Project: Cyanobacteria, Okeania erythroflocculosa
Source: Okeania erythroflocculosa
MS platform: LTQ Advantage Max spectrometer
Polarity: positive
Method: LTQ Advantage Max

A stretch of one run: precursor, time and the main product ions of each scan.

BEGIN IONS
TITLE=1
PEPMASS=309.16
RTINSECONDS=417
167.1272 7
177.1864 13
189.1678 5
202.0076 7
231.1515 13
232.7323 7
249.1775 25
259.2872 19
265.0269 5
273.1057 10
277.2639 100
281.7125 5
291.1295 59
303.0011 4
END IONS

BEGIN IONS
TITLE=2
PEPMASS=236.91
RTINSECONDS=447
94.8660 14
108.9806 25
135.0282 15
153.1071 24
161.1914 14
163.1450 12
164.1528 13
177.1661 13
178.1441 20
191.0205 13
193.1433 14
209.2361 16
217.1652 20
219.2244 100
END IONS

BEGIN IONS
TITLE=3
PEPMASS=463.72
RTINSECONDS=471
167.9640 11
215.2395 44
311.6879 16
321.0808 54
327.1119 20
330.9756 24
348.0188 12
417.3291 52
420.2511 40
435.3031 90
436.4961 100
445.2529 32
446.2455 57
461.2199 38
END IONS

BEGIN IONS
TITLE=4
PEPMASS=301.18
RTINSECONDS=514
124.9855 19
131.0904 8
164.9468 40
175.0912 13
189.1191 18
191.1589 8
203.1254 31
205.2361 11
219.1383 15
223.1173 13
225.0576 17
245.2332 20
277.7113 9
283.2097 100
END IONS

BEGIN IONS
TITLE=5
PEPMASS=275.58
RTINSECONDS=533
104.9569 23
118.9445 38
131.0771 17
133.0075 44
145.0661 40
147.0558 45
159.0816 81
161.2080 48
173.1823 53
183.0694 28
197.0495 26
229.2350 32
239.1630 39
257.1270 100
END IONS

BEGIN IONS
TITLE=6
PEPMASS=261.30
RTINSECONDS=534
85.0318 23
112.9334 31
114.9636 8
147.1539 63
161.1658 15
187.2096 19
199.0724 11
201.1238 11
203.2326 23
205.0969 14
215.0118 16
225.2841 23
243.0837 100
253.0356 11
END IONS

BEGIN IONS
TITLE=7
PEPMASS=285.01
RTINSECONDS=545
121.1247 7
173.1908 2
177.0826 17
186.9963 2
219.1135 4
223.0384 8
229.0815 2
235.2568 14
237.0922 9
253.0867 22
266.9586 58
267.7615 2
269.9785 15
270.8996 100
END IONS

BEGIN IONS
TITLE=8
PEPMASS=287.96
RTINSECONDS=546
121.0027 29
144.9585 22
176.1279 20
177.1036 25
185.1544 32
189.1309 51
190.1095 52
203.1256 100
217.2257 38
227.9225 30
259.3247 18
269.3056 45
270.2476 64
279.2597 19
END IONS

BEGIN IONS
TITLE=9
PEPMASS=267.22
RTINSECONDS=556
179.1253 2
192.9772 4
209.0521 40
217.2199 13
235.1904 100
249.1030 9
END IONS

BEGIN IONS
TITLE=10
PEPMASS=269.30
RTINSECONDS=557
121.0428 26
185.1682 10
187.0356 11
198.1220 20
219.1072 20
225.9424 8
232.9897 12
235.1698 18
236.9929 100
241.1415 9
242.0184 15
251.0699 73
251.9839 21
253.2445 10
END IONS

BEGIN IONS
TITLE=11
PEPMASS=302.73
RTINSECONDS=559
202.8964 18
209.0174 68
215.0639 34
217.1613 36
217.9069 20
227.2685 18
229.1364 22
257.2651 37
259.2576 29
265.1714 21
267.1216 48
271.1438 40
284.3065 37
285.0879 100
END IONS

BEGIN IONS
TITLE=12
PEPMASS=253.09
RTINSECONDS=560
107.0313 4
109.0128 3
121.1429 4
124.9715 3
137.1548 5
150.9819 3
160.9076 5
168.8471 6
193.2088 3
195.1341 10
197.1847 4
217.1654 24
225.1378 64
235.2314 100
END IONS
